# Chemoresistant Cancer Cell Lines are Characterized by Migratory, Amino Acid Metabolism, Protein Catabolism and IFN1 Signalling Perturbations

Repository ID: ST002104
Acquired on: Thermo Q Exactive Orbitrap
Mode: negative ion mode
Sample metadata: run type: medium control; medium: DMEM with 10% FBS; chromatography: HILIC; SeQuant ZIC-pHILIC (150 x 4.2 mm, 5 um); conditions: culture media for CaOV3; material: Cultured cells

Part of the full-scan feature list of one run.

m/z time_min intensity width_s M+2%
216.795 4.99 5.4e6 55 -
96.935 5.05 5.1e6 29 -
205.832 5.08 6.9e7 93 40
203.834 5.08 5.6e7 93 -
294.764 5.22 5.3e7 100 -
292.767 5.22 3.3e7 100 -
296.762 5.22 3.1e7 100 -
385.695 5.22 1.5e7 131 -
298.760 5.22 8.8e6 101 -
387.693 5.22 6.1e6 128 -
281.850 5.23 2.9e6 66 -
112.985 5.32 4.1e7 76 -
96.935 5.41 4.2e6 6 -
96.935 5.55 3.8e6 10 -
96.935 5.68 3.5e6 9 -
228.126 5.72 9.5e6 47 -
307.112 5.75 1.9e7 42 4
351.101 5.75 6.6e6 41 -
96.935 5.97 4.0e6 4 -
96.935 6.22 3.9e6 6 -
221.845 6.26 4.3e6 77 -
189.837 6.26 3.1e6 82 -
96.935 6.32 4.0e6 4 -
217.850 6.38 9.3e6 77 -
187.839 6.38 2.9e6 79 -
96.935 6.41 4.1e6 11 -
219.847 6.44 1.1e7 78 -
476.625 6.49 3.3e6 124 -
474.627 6.50 5.8e6 125 -
332.659 6.50 2.9e6 61 -
472.629 6.66 5.5e6 125 -
308.780 6.75 8.4e6 72 -
96.935 6.75 3.2e6 4 -
303.764 6.81 2.8e6 74 -
306.782 6.88 5.3e6 71 -
310.778 6.90 5.2e6 71 -
397.712 6.93 4.3e6 63 -
490.595 6.93 2.8e6 47 -
401.663 6.94 8.4e6 60 98
405.658 6.94 4.2e6 96 -
399.665 6.94 3.6e6 59 -
399.710 6.94 3.4e6 68 -
492.593 6.96 3.3e6 46 -
391.284 6.99 2.9e7 13 4
451.328 6.99 1.9e7 14 5
513.328 6.99 1.9e7 14 -
739.496 6.99 1.5e7 12 13
677.495 6.99 8.2e6 13 11
115.076 7.00 3.9e6 6 -
225.160 7.02 5.5e7 7 3
171.066 7.02 3.0e6 5 -
350.117 7.05 8.4e6 5 -
135.045 7.05 4.2e6 5 -
371.058 7.06 2.0e7 5 4
805.384 7.06 4.6e6 6 21
353.048 7.08 3.1e8 5 4
192.066 7.08 4.1e7 4 -
158.082 7.08 6.5e6 4 -
176.020 7.08 6.3e6 5 -
101.060 7.08 5.3e6 4 -
150.989 7.08 3.7e6 4 -
209.045 7.08 2.9e6 3 -
178.051 7.09 9.1e7 4 -
121.029 7.09 2.1e7 4 -
121.040 7.09 1.4e7 4 -
513.153 7.09 1.4e7 4 8
172.061 7.09 1.2e7 4 -
117.055 7.09 8.3e6 4 -
133.087 7.09 5.0e6 4 -
165.078 7.09 4.3e6 5 -
125.035 7.09 3.7e6 5 -
452.095 7.09 3.4e6 4 -
206.045 7.09 3.0e6 4 -
214.797 7.22 4.5e6 68 -
96.935 7.23 3.6e6 9 -
212.800 7.31 3.6e6 58 -
96.935 7.38 3.7e6 8 -
383.697 7.49 1.7e7 155 -
96.935 7.50 3.6e6 32 -
168.066 7.73 9.0e6 14 -
381.699 7.79 7.9e6 155 -
660.363 7.82 3.0e6 20 -
208.028 7.88 1.5e7 17 5
96.935 8.00 3.4e6 8 -
298.760 8.17 9.0e6 181 -
194.868 8.17 3.0e6 505 -
514.324 8.41 3.4e6 85 -
350.254 8.46 5.0e6 57 -
218.103 8.58 1.6e7 16 49
307.111 8.65 1.3e8 15 4
228.126 8.65 6.4e7 15 -
351.101 8.65 4.3e7 14 4
229.133 8.65 1.3e7 15 -
703.209 8.65 1.0e7 12 17
175.047 8.65 3.0e6 13 -
413.023 8.65 2.8e6 19 47
96.935 9.00 3.6e6 11 -
96.935 9.08 3.9e6 14 -
214.797 9.09 6.1e6 21 -
212.800 9.09 4.2e6 21 -
216.795 9.09 3.3e6 22 -
166.018 9.28 3.3e6 13 6
371.218 9.29 3.3e6 48 -
191.984 9.31 3.4e6 14 49
112.051 9.32 5.3e6 11 -
181.050 9.35 3.3e6 15 -
294.764 9.44 5.3e7 192 -
296.762 9.44 3.3e7 192 -
292.767 9.44 3.2e7 181 -
207.830 9.44 3.1e7 422 14
185.868 9.44 8.1e6 203 -
96.935 9.44 3.0e6 41 -
205.832 9.46 7.9e7 424 -
203.834 9.46 6.4e7 424 -
187.866 9.46 7.5e6 199 -
111.020 9.61 2.9e6 13 -
164.071 9.64 4.2e7 15 1
514.324 9.66 5.4e6 37 -
372.104 9.69 4.2e6 11 -
89.024 9.97 9.1e7 22 -
186.045 9.99 3.3e6 16 -
187.041 10.00 1.4e7 15 -
535.289 10.03 3.1e6 15 39
128.025 10.06 4.6e6 14 -
128.019 10.22 7.6e6 6 -
130.087 10.25 1.2e8 15 1
137.104 10.25 4.7e6 12 -
225.006 10.25 2.9e6 9 -
89.024 10.29 1.1e7 15 -
128.018 10.34 8.9e6 6 -
207.967 10.34 2.8e6 62 -
128.048 10.37 6.9e6 15 -
229.928 10.37 5.5e6 44 -
257.077 10.38 7.2e7 25 2
128.043 10.38 9.1e6 31 -
279.059 10.38 4.9e6 43 -
128.035 10.41 1.4e9 32 -
316.864 10.41 1.0e7 26 -
225.933 10.43 4.0e7 42 68
314.866 10.43 9.2e6 25 -
129.032 10.43 4.8e6 25 -
407.794 10.43 4.0e6 25 -
403.798 10.43 3.8e6 22 -
318.999 10.44 3.3e7 41 -
405.796 10.44 5.5e6 27 -
318.861 10.44 4.9e6 24 11
323.831 10.44 4.1e6 28 -
127.304 10.44 3.0e6 8 -
128.771 10.44 2.9e6 5 -
196.028 10.46 4.4e7 25 5
320.997 10.46 1.5e7 37 -
152.002 10.46 1.3e7 14 -
128.019 10.46 9.9e6 9 -
130.039 10.46 8.3e6 33 -
128.045 10.49 1.1e7 31 -
128.055 10.52 4.9e6 8 -
320.003 10.52 4.3e6 29 -
325.829 10.53 5.7e6 28 -
327.827 10.55 3.3e6 32 -
128.022 10.56 5.4e6 14 -
237.091 10.59 1.7e7 20 -
89.024 10.61 6.2e6 5 -
130.087 10.76 1.1e8 15 -
89.024 10.79 5.2e6 7 -
134.865 10.81 1.8e7 88 -
132.867 10.81 1.6e7 90 -
210.044 10.82 4.4e6 21 -
451.328 10.82 3.9e6 35 -
513.328 10.82 3.1e6 37 -
227.985 10.82 2.8e6 11 -
136.863 10.84 6.4e6 92 -
225.160 10.84 4.5e6 46 -
236.758 10.85 4.6e6 40 -
232.763 10.88 1.8e7 41 -
234.761 10.88 1.3e7 41 -
230.766 10.88 9.5e6 101 -
214.797 10.94 3.4e6 22 -
131.009 11.00 3.4e6 15 -
148.043 11.12 2.7e7 13 4
245.942 11.12 3.3e6 14 78
401.663 11.12 3.0e6 25 101
136.040 11.14 2.9e6 15 -
189.040 11.23 3.1e6 18 -
203.082 11.34 1.3e7 18 -
216.113 11.35 2.9e6 17 -
514.324 11.38 6.3e6 48 6
141.920 11.52 4.4e6 22 -
186.905 11.56 3.5e7 15 -
188.904 11.56 1.5e7 15 -
259.782 11.56 1.2e7 22 -
286.802 11.56 1.2e7 14 -
161.884 11.56 9.7e6 26 -
284.804 11.56 9.7e6 13 -
257.785 11.56 8.7e6 20 -
261.780 11.56 7.4e6 21 -
288.799 11.56 4.7e6 14 -
159.886 11.58 1.4e7 26 -
250.817 11.58 2.9e6 15 -
249.893 11.64 1.8e7 11 -
248.893 11.64 3.8e6 10 -
251.889 11.66 9.5e6 11 71
151.026 11.69 3.2e6 15 -
121.050 11.72 3.4e6 13 -
146.966 11.73 4.3e6 22 -
145.050 11.82 3.9e7 24 -
89.024 11.87 3.5e6 5 -
166.054 11.97 5.3e6 142 -
89.024 11.99 3.1e6 6 -
451.328 12.06 3.7e6 45 -
89.024 12.06 3.1e6 15 -
513.328 12.11 3.5e6 41 -
116.071 12.13 3.5e7 15 -
114.056 12.41 2.0e7 13 1
89.024 12.47 3.1e6 17 -
100.985 12.58 2.9e6 17 -
212.800 12.60 6.3e6 71 -
332.659 12.60 5.3e6 59 -
330.662 12.60 4.9e6 59 -
334.657 12.60 3.6e6 25 -
216.795 12.61 5.2e6 64 -
145.050 12.64 3.2e7 13 1
100.985 12.66 3.4e6 5 -
135.030 12.76 1.1e7 14 1
180.066 12.84 3.5e7 15 1
100.985 12.84 5.1e6 10 -
202.048 12.85 5.0e6 18 -
151.061 12.88 5.6e6 13 -
230.766 13.05 2.2e7 112 -
116.899 13.05 1.7e7 148 -
236.758 13.05 1.1e7 113 -
232.763 13.06 4.4e7 112 -
234.761 13.06 3.2e7 112 -
214.797 13.06 8.8e6 71 -
118.897 13.06 4.1e6 148 -
114.901 13.23 2.2e7 150 -
135.030 13.37 1.9e7 14 1
89.024 13.37 3.3e6 13 -
100.985 13.38 1.9e7 23 -
89.024 13.53 4.8e6 5 -
100.985 13.55 2.4e7 10 -
153.017 13.55 5.9e6 18 -
179.056 13.56 1.1e7 21 3
100.985 13.75 3.2e7 12 -
203.053 13.84 3.0e6 14 -
181.071 13.85 1.6e7 15 2
307.114 13.97 4.1e6 14 -
122.967 14.12 3.5e7 54 -
367.881 14.12 1.7e7 24 -
272.921 14.15 1.4e7 46 -
100.985 14.17 4.6e7 30 -
144.975 14.17 3.6e7 48 -
184.968 14.17 3.1e7 54 -
389.876 14.17 3.5e6 20 -
347.885 14.18 2.4e7 24 -
140.978 14.18 9.8e6 48 -
824.723 14.18 8.1e6 24 -
336.895 14.18 3.0e6 27 -
294.903 14.20 6.5e7 38 2
400.867 14.20 6.0e7 33 -
930.688 14.20 3.4e6 21 -
228.931 14.22 9.9e7 44 -
206.949 14.22 2.6e7 49 -
312.914 14.22 1.9e7 40 4
440.859 14.23 1.5e7 34 -
612.795 14.23 1.4e7 27 -
145.983 14.23 4.3e6 46 -
718.759 14.23 3.2e6 23 -
162.960 14.25 5.7e7 49 -
334.895 14.25 5.1e7 36 -
166.957 14.25 3.2e7 55 -
506.831 14.25 1.6e7 29 -
130.051 14.25 9.9e6 22 -
378.885 14.25 9.0e6 34 -
232.763 14.26 2.8e7 7 -
234.761 14.26 2.0e7 7 -
230.766 14.26 1.4e7 8 -
268.924 14.26 9.7e6 37 -
356.903 14.26 8.6e6 38 -
236.758 14.26 7.6e6 7 -
546.821 14.26 5.4e6 33 7
462.867 14.26 4.0e6 30 -
188.939 14.28 8.2e7 51 -
484.849 14.28 1.1e7 34 -
312.730 14.28 9.6e6 9 -
401.870 14.28 3.3e6 26 -
216.830 14.28 2.9e6 11 -
440.886 14.29 6.7e6 34 -
310.733 14.29 4.9e6 9 -
123.902 14.31 2.2e7 25 68
89.024 14.32 7.0e6 7 -
127.897 14.34 3.2e6 27 -
143.035 14.37 3.5e6 18 -
153.017 14.38 4.8e6 19 -
245.027 14.38 3.0e6 16 -
179.056 14.40 3.7e7 19 -
89.024 14.40 8.8e6 7 -
119.035 14.40 6.5e6 20 -
113.024 14.41 5.9e6 20 -
101.024 14.41 5.1e6 20 -
141.017 14.43 1.2e7 16 -
201.038 14.43 6.8e6 19 -
112.985 14.43 5.0e6 15 -
180.059 14.44 2.9e6 17 -
92.928 14.46 5.5e6 7 -
359.119 14.46 4.9e6 15 -
161.045 14.47 6.8e6 22 -
116.972 14.50 3.5e6 43 -
92.928 14.53 1.3e7 7 -
118.051 14.53 6.4e6 13 -
354.859 14.53 3.4e6 26 -
134.865 14.58 1.8e8 35 -
132.868 14.58 1.5e8 35 -
136.862 14.58 6.4e7 34 -
286.890 14.58 1.4e7 29 -
138.860 14.58 8.1e6 32 -
288.887 14.58 4.7e6 26 -
352.861 14.59 1.1e7 25 -
248.894 14.59 6.9e6 30 -
458.826 14.59 5.5e6 22 -
498.817 14.59 2.8e6 24 -
94.925 14.61 1.4e7 9 -
392.854 14.61 6.0e6 24 -
92.928 14.62 2.2e7 5 -
410.820 14.62 5.0e6 23 -
412.817 14.65 3.6e6 21 -
516.784 14.70 2.8e6 22 -
94.925 14.79 3.2e7 12 -
92.928 14.84 4.8e7 13 -
92.928 14.91 5.0e7 5 -
89.024 14.91 4.8e6 22 -
94.925 14.96 3.7e7 13 -
170.833 14.96 5.4e6 56 -
168.836 14.96 3.6e6 59 -
215.032 14.97 1.8e8 20 33
197.808 14.97 2.9e6 7 -
203.020 14.99 1.0e7 14 34
260.979 14.99 3.8e6 13 -
96.970 15.00 5.3e7 66 39
145.062 15.00 4.3e7 14 1
167.043 15.00 5.3e6 15 -
172.830 15.00 3.5e6 59 -
225.002 15.02 3.3e6 15 -
92.928 15.05 5.1e7 7 -
146.046 15.05 9.6e6 12 -
586.693 15.19 2.9e6 21 -
400.867 15.25 7.2e6 17 -
528.734 15.25 4.0e6 20 -
462.763 15.25 3.6e6 24 -
272.921 15.25 3.4e6 19 -
294.903 15.26 1.2e7 19 -
470.775 15.26 4.7e6 18 28
458.826 15.26 4.5e6 19 -
402.807 15.26 4.5e6 22 -
312.914 15.26 3.5e6 17 -
516.783 15.26 3.3e6 17 61
526.737 15.26 2.9e6 20 -
286.890 15.28 1.4e7 21 -
352.861 15.28 8.6e6 19 -
334.895 15.28 8.0e6 18 -
392.854 15.28 4.4e6 18 -
180.926 15.29 3.6e7 29 32
410.820 15.29 7.0e6 19 61
246.897 15.31 2.3e7 23 -
304.856 15.31 1.3e7 24 67
468.778 15.31 4.6e6 20 -
354.858 15.31 3.0e6 20 -
92.928 15.32 5.7e7 17 -
344.848 15.32 6.1e6 22 -
404.804 15.34 4.6e6 22 -
346.845 15.34 4.3e6 21 -
94.925 15.35 4.4e7 20 -
132.030 15.35 7.3e6 9 -
362.814 15.35 6.4e6 23 -
260.844 15.37 7.9e6 58 -
520.721 15.38 2.8e6 26 -
234.869 15.44 3.6e6 49 -
334.843 15.46 9.1e6 19 -
336.840 15.46 4.8e6 16 -
94.925 15.47 6.1e7 7 -
210.842 15.47 3.0e7 13 -
150.886 15.49 3.7e7 13 -
268.800 15.49 2.9e7 11 -
266.803 15.49 1.8e7 11 -
154.880 15.49 1.2e7 13 -
326.759 15.49 8.0e6 8 -
328.756 15.49 6.3e6 9 -
272.795 15.49 6.2e6 11 -
384.717 15.49 4.5e6 7 -
324.762 15.49 4.0e6 9 -
502.631 15.49 4.0e6 8 68
366.751 15.49 3.3e6 8 -
214.836 15.49 3.3e6 12 -
560.590 15.49 3.1e6 6 -
500.634 15.49 2.9e6 6 -
92.928 15.51 8.4e7 15 -
152.883 15.51 3.7e7 14 -
208.845 15.51 2.3e7 14 -
270.797 15.51 2.0e7 11 -
212.887 15.51 1.9e7 15 -
214.884 15.51 1.9e7 14 -
